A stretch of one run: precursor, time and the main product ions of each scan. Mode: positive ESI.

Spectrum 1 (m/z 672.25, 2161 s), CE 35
strong (>30%): 654.1678 655.1743 663.0206
medium (5-30%): 659.7684 592.2814 652.9194 628.3664 528.2075 614.0377 334.3217 552.2119 658.3302 387.3211 583.4510 591.4064 621.3945 596.3441 400.1067

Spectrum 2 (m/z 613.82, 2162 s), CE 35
strong (>30%): 433.0901 595.5158
medium (5-30%): 263.0662 596.4328 424.2745 467.2812 566.4677 572.3309 594.4041 460.0832 420.3553 549.6766 583.1905 350.2061 510.4338 375.2858 434.1501
weak (<5%): 586.9421

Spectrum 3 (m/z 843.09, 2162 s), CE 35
strong (>30%): 824.9359 817.5613
medium (5-30%): 792.0670 825.6833 800.9573 709.4427 655.2303 761.8852 509.2355 736.7863 680.4842 608.1367 780.4935 787.9090 757.6886 590.2906 833.0943 670.2313

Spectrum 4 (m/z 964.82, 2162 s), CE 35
strong (>30%): 944.4059 947.1495 931.6967 940.7205 618.2007
medium (5-30%): 892.2512 946.3853 789.3270 910.3874 928.5445

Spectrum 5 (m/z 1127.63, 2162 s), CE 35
strong (>30%): 1081.7122 1104.6943
medium (5-30%): 1019.1819 611.3708 1003.6594 601.6528 1073.2700 988.6001

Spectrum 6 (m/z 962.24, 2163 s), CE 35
strong (>30%): 944.4191 800.6811
medium (5-30%): 772.5790 925.2254 926.6879 906.5742 901.6091 461.2870 852.2043

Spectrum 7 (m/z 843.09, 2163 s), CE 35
strong (>30%): 830.6060 825.4770 824.3724 571.4142 735.0486 815.5565 590.5073 799.4709 491.8322
medium (5-30%): 244.2610 801.4412 680.2383 716.5768 592.4202 821.2944 664.6588 780.4216 807.1954

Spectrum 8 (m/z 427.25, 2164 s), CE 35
strong (>30%): 312.1092 294.1468
medium (5-30%): 409.3285 229.2513 199.1418
weak (<5%): 181.0907 410.1936

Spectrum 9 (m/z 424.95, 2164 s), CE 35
strong (>30%): 407.1605 389.2367 406.2928
medium (5-30%): 263.1969
weak (<5%): 299.2107 365.2760 381.2461 367.2186 315.1589 388.2249 244.1485 370.2452 253.2484 261.0761 341.1090

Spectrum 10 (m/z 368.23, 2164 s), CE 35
strong (>30%): 350.1336 323.7287 278.2787 345.8424
medium (5-30%): 321.3534 359.1611 326.8721 322.9430 332.9426 319.3447 314.1151 235.8735 344.6650 206.0916 314.8644 320.1702 233.2113 351.2107

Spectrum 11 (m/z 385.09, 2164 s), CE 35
strong (>30%): 367.0242 295.0105 325.1204 349.1615
medium (5-30%): 277.2524 324.2171 259.0777 330.9979 204.7878 318.6986 265.1957 222.9268 287.3251 376.2129
weak (<5%): 283.0890 301.3677 279.2615 190.0502

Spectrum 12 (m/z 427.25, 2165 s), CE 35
strong (>30%): 312.1219 294.0991
medium (5-30%): 229.2159 409.2158 181.0429
weak (<5%): 199.0432 265.9167

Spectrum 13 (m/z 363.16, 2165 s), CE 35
strong (>30%): 345.1760 200.9544 218.9401 183.0411 327.3133
medium (5-30%): 273.0244 197.9810 346.2727 353.9801 331.0397 317.1898 309.1779 282.2978 318.3693 152.1426 332.8524 299.3209 290.2121

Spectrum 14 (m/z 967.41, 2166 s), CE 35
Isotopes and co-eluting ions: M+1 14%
strong (>30%): 942.8032 933.1340
medium (5-30%): 787.9842 492.2781
weak (<5%): 691.5971

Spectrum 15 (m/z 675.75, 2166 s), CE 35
strong (>30%): 657.1708 652.8495 543.1171 602.4230 514.4380 603.5388 615.2097 639.2482 549.2042
medium (5-30%): 658.2226 518.7853 513.3156 512.1443

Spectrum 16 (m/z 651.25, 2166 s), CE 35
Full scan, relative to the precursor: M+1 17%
strong (>30%): 633.2573 489.0809
medium (5-30%): 471.2888 571.4799 639.5028 327.2115 632.0151 561.5674 634.3229 505.3854 446.3607 463.2531 609.0148 635.5161 453.1993 606.3314 615.2111 504.3953

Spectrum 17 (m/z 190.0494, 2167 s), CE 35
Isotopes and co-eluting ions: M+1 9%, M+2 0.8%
strong (>30%): 171.9084
weak (<5%): 143.9153

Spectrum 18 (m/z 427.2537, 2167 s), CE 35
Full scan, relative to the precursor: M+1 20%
strong (>30%): 312.1453 294.2074
medium (5-30%): 229.1315 409.2327 181.0940 268.1362
weak (<5%): 310.1480 284.0067

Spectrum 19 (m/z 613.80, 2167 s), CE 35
strong (>30%): 433.0121 571.4747
medium (5-30%): 595.1370 604.2781 596.1199 583.2812 451.3797 560.3816 432.0006 506.4652 434.2087 577.6179 426.2045 487.8193 271.9250
weak (<5%): 554.1293 586.8497 505.7768

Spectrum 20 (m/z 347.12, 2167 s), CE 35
strong (>30%): 329.1808

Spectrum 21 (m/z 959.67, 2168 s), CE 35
strong (>30%): 929.4068 941.2561 923.5257 906.5162 842.3328
medium (5-30%): 734.0696 853.5303 296.9296 431.3774 492.4087 779.4499 753.3400 932.1857 725.4435 576.2536 792.8167

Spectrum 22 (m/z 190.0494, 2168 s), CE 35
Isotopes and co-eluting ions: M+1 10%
strong (>30%): 171.9090
weak (<5%): 143.9128

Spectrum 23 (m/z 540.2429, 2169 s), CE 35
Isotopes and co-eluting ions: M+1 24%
strong (>30%): 521.9176 503.8730
medium (5-30%): 530.6642 378.2335 450.1425 388.1716 389.9883 406.2960 476.1795 420.3610

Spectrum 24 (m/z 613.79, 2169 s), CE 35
strong (>30%): 433.1689
medium (5-30%): 595.3860 423.7676 434.1288 596.4131 601.8559 263.3196 451.4312 398.6982 523.0634
weak (<5%): 422.9203 587.1213 569.0266 484.3913 424.9114 542.3889 458.1528 551.1216

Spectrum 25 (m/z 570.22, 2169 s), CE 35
strong (>30%): 452.1389 298.8917 366.3515 516.3942 533.9681 474.0707
medium (5-30%): 310.2917 380.9356 390.0530

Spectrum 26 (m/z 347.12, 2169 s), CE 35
strong (>30%): 329.1919

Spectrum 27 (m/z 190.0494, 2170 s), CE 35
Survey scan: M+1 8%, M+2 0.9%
strong (>30%): 171.9307
weak (<5%): 144.0623

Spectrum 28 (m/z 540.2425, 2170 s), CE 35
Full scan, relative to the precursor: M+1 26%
strong (>30%): 522.2359 378.2009 528.0432
medium (5-30%): 530.8074 379.0487 531.8221 504.0329 522.9868 360.4404 446.2821 484.4072 447.1653 435.0503 384.3488 488.8004 497.1301 496.2409 451.2913

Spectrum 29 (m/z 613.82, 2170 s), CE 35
strong (>30%): 433.1236 595.5401
medium (5-30%): 602.0933 586.3710 433.9572 423.8553 572.6506 578.3813 596.3895 262.8997 402.2155
weak (<5%): 451.7975 567.5021 494.5450 552.7670 559.3703 493.0719 490.7345

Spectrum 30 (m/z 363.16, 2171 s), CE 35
strong (>30%): 345.1472 201.0744 182.9706 327.0972 218.9978
medium (5-30%): 282.3121 234.2562 335.2788 317.1686 197.8522 205.0975 354.4117 309.2580 139.9739 165.0793 319.2112 239.2899 273.0408

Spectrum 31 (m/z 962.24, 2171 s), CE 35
strong (>30%): 944.3494 879.7735 951.1270 920.1729 929.7856
medium (5-30%): 494.5106 849.4432 597.4007 577.6100 917.8237 934.6641 935.4868 908.4750 896.5665 925.6631 733.9778 890.5868 931.3268

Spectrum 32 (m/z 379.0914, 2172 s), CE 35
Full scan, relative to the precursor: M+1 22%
strong (>30%): 189.9648
medium (5-30%): 361.1171
weak (<5%): 252.1618 360.2004 370.3425 172.0140

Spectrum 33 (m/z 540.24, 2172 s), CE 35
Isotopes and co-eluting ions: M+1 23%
strong (>30%): 522.2963 378.1642 504.6093 379.6760 523.0197 494.2639 520.3820
medium (5-30%): 480.3622 347.3310 467.0312 233.2301 530.5529 505.7659 456.1183 510.3991 268.1312 225.8841 486.1172

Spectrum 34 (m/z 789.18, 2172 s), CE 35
strong (>30%): 771.0750 770.2205 773.9830 539.1624
medium (5-30%): 743.3250 772.4639 438.2828 334.0846 752.6252 761.6645 501.3557 627.2599

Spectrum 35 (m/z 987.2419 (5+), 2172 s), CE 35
strong (>30%): 1990.3021 969.3066 1966.6779 1977.5389 965.5945 1981.5804 1979.5543 1918.6742 973.0052 1964.4342 1890.1766 1995.1262 1970.0725 1998.3610
medium (5-30%): 1949.5658 952.0781 966.9546 963.4333

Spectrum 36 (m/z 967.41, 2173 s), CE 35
strong (>30%): 952.4294 933.9713
medium (5-30%): 876.4053 913.5519 949.2955 931.3052

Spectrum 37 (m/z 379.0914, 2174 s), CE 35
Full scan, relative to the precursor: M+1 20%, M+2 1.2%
strong (>30%): 189.9998

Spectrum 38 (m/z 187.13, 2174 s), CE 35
strong (>30%): 168.9695 157.0628 151.0217
medium (5-30%): 138.9511 108.9470 145.9380 122.9474
weak (<5%): 96.9020 170.0973

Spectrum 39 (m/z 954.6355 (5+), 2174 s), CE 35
strong (>30%): 1999.5358
medium (5-30%): 940.1603 1986.2089 1827.8845 936.4547 1995.0721 1984.7185 1965.9076 1970.7059
weak (<5%): 941.0782 1942.7897 1992.5631 1886.6730 1935.3627 929.4478 927.0891 923.4866 1773.8923

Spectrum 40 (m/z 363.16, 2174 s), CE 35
strong (>30%): 345.1849 219.1056 327.0621 201.0289 182.9288
medium (5-30%): 346.2566 351.1205 309.0269 164.9318 331.0435 272.8716 326.0313 205.0959 316.7025 307.2135 281.0688 261.2509 313.3398

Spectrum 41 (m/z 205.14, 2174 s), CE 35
strong (>30%): 168.9947 186.8681
medium (5-30%): 144.8356 114.9877 138.8699 127.0100 150.8498 188.2142 156.9951 113.9305 126.0286 177.1453 161.1082 160.0732 148.9028 137.8372
weak (<5%): 182.1502 111.9958

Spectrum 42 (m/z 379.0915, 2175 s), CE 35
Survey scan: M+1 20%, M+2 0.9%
strong (>30%): 189.9874
weak (<5%): 172.0044

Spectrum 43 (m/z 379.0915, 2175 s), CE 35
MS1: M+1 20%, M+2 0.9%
strong (>30%): 191.0774 190.0565
medium (5-30%): 370.7401 362.3135 290.2228 343.1481 294.2871 334.1936 371.7163 263.0113 320.1613
weak (<5%): 252.7508 318.3911 322.2787 228.0161 243.0612 259.9722 245.2060

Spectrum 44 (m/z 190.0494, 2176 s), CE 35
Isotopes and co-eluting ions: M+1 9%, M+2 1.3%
strong (>30%): 172.8748
weak (<5%): 145.0425

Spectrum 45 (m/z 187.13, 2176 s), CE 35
strong (>30%): 168.9940 156.9722 151.0323
medium (5-30%): 138.9743 123.0117 80.9574
weak (<5%): 127.0487

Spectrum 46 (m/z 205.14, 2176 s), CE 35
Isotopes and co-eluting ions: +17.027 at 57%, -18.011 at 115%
strong (>30%): 186.9423 177.0079 169.0084 115.0268 144.9060
medium (5-30%): 126.9796 188.1097 157.1738 139.0021 114.0853 195.8017 160.9919 163.0302 159.1272 132.8799 96.9092 84.9877
weak (<5%): 147.0385

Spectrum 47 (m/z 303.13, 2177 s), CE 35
strong (>30%): 285.1895

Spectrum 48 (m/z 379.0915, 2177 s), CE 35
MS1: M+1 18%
strong (>30%): 190.0081 191.1023
medium (5-30%): 362.1055 317.0856
weak (<5%): 320.2939 290.2904 201.2555 343.3992 171.9363 359.2860 173.0598 325.9103 358.0064 170.8459

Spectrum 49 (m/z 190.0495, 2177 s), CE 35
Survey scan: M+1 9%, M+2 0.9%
strong (>30%): 172.8842
weak (<5%): 145.0697

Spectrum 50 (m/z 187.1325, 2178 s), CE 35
strong (>30%): 168.9894 157.0549 150.9800
medium (5-30%): 138.9837
weak (<5%): 123.1045 80.9102 127.0184 70.9381 107.0456 133.0340

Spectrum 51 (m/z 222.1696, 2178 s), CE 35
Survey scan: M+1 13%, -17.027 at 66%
strong (>30%): 204.9792 204.3427 187.0764

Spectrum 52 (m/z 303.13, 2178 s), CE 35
strong (>30%): 285.1673

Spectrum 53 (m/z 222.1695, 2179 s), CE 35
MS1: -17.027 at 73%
strong (>30%): 204.9425
medium (5-30%): 187.0064 204.2987

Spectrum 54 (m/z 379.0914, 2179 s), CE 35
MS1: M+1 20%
strong (>30%): 190.0503 191.0585
medium (5-30%): 289.9195 370.8324
weak (<5%): 362.2581 361.1401 244.1892 308.7560 321.3031 260.9392 371.7282

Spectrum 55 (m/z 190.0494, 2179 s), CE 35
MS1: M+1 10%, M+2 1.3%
strong (>30%): 172.8680
weak (<5%): 145.0289

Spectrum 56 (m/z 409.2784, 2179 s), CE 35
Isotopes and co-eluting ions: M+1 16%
strong (>30%): 391.1586
medium (5-30%): 372.9179 349.0995 289.1732 319.1807 204.7943 278.0768
weak (<5%): 392.2431 399.7587 247.2048 187.0477 331.2899 378.1864 400.6815 350.2084 250.2697 367.0105 203.8208

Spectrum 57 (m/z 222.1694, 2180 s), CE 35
strong (>30%): 187.0191
weak (<5%): 202.9770 213.0487

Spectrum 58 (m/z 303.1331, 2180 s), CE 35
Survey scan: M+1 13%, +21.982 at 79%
strong (>30%): 285.1549

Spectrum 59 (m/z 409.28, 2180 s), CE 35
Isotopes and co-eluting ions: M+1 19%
strong (>30%): 391.0848 373.0561
medium (5-30%): 204.8712 187.1887 361.0129 319.2122 349.0733 366.3961
weak (<5%): 381.3986 247.0469 289.0764 300.9422 363.2107 238.1717 386.8547 157.1730 139.1456 331.2339

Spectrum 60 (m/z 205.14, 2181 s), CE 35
strong (>30%): 187.0444 168.8521
medium (5-30%): 115.0480 157.0072 145.1703 108.9954 138.9605 126.9332 114.1399
weak (<5%): 148.9812 143.9546 96.8763 69.9095 77.0579

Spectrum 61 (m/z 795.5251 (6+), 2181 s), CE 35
strong (>30%): 1991.2950 1974.6329 783.7994 780.7796
medium (5-30%): 778.7653 775.6599 777.6287 1982.9252 1864.8625 1985.6829 772.8710 781.5666 914.9507 918.7064 1938.9059 1911.5603 1937.5471 765.0343

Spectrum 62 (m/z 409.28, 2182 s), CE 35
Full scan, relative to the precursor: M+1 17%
strong (>30%): 391.2120
medium (5-30%): 373.0885 204.8898 187.1013 331.0550 392.2248 348.9804 289.1761 399.9785
weak (<5%): 319.1411 373.9763 247.2514 278.2207 250.8377 359.3114 363.1694 378.8679 401.3698

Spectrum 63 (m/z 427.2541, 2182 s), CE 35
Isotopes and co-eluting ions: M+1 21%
strong (>30%): 313.1923 312.1317 295.1638 294.1217
medium (5-30%): 229.1348 230.0942 410.0502
weak (<5%): 182.0826 181.0608 265.8617 411.3450 198.9517 200.1331 339.3361

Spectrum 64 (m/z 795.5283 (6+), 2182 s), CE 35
strong (>30%): 1990.0979 1981.8265 780.5945 1996.4700 783.7597 1931.1677 1988.7389 1950.8285 1970.0593
medium (5-30%): 1985.7540 1946.5964 772.6622 1987.6926 775.6443 1877.1661 1979.1165 777.6401 1975.0919

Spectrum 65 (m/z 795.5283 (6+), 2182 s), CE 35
strong (>30%): 1967.4847 780.7089 783.6896 1955.7357 1914.7482 1986.2131 1980.5178
medium (5-30%): 778.6891 1948.7195 777.6674 1978.2782 1992.8031 1983.9984 773.0239 1995.8605 1946.4539 1953.8729 1991.3723

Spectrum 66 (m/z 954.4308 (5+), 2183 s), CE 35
strong (>30%): 1955.4197 1996.4601 1900.0421 936.7370 940.3702 1822.8815 1981.3051 930.6547
medium (5-30%): 933.1595 1965.9576 927.0616 1983.1071 1945.4347 1986.4182 1995.5286 1914.4718 934.2371 911.3207

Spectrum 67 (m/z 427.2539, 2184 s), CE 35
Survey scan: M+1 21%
strong (>30%): 313.2131 295.1271 294.0523 312.1297
medium (5-30%): 229.1837 180.8374 182.2285 267.1028 410.9822 248.1756
weak (<5%): 199.2039 302.0189 200.0508

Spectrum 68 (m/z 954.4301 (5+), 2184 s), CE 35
strong (>30%): 940.1179 1981.1959 936.5134 1942.1277 1978.4441 930.7286 929.4609
medium (5-30%): 934.3098 1998.9025 926.8344 933.0789 1986.3956 1925.3854 925.8401 1976.8137 1991.9010 1996.5773 1989.6608

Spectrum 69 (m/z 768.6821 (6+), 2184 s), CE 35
strong (>30%): 756.8411 1901.7367 753.6346 1967.5658 748.7701
medium (5-30%): 755.3295 1988.9501 750.4404 754.6776 751.7988 1997.3000 1979.4012 1992.5797 743.6971 735.7972 753.0201 1946.7732 1999.7673

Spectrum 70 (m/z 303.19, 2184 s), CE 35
strong (>30%): 285.1391

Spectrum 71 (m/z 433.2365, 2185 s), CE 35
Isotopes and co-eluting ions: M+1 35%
strong (>30%): 415.2082 247.0869 385.2553
medium (5-30%): 367.2043 397.3103 229.0315 327.1407 337.2739
weak (<5%): 349.1956 416.1860 211.0470 423.8574 379.2340 287.0552 315.1902 289.2688

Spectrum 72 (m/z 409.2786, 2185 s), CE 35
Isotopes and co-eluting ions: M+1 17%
strong (>30%): 392.1799 393.2052
medium (5-30%): 373.9541 321.2517 320.2723 365.9518 388.4409 356.2302 307.2504 165.2102 402.0405 188.0781 248.1642 332.1863 229.1659 365.2793 244.2201 400.7889

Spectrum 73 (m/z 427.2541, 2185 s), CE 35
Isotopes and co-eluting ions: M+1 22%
strong (>30%): 312.1027 294.1134
medium (5-30%): 295.1000 313.1819 229.0936 181.1500
weak (<5%): 230.2057 410.2819 199.0512 409.2697

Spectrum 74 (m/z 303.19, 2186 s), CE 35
strong (>30%): 285.1234

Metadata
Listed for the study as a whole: food metagenome, blank sample
Instrument: LTQ-FT (Thermo Fisher Scientific)
Sample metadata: food: Honey; organism: food metagenome
Study: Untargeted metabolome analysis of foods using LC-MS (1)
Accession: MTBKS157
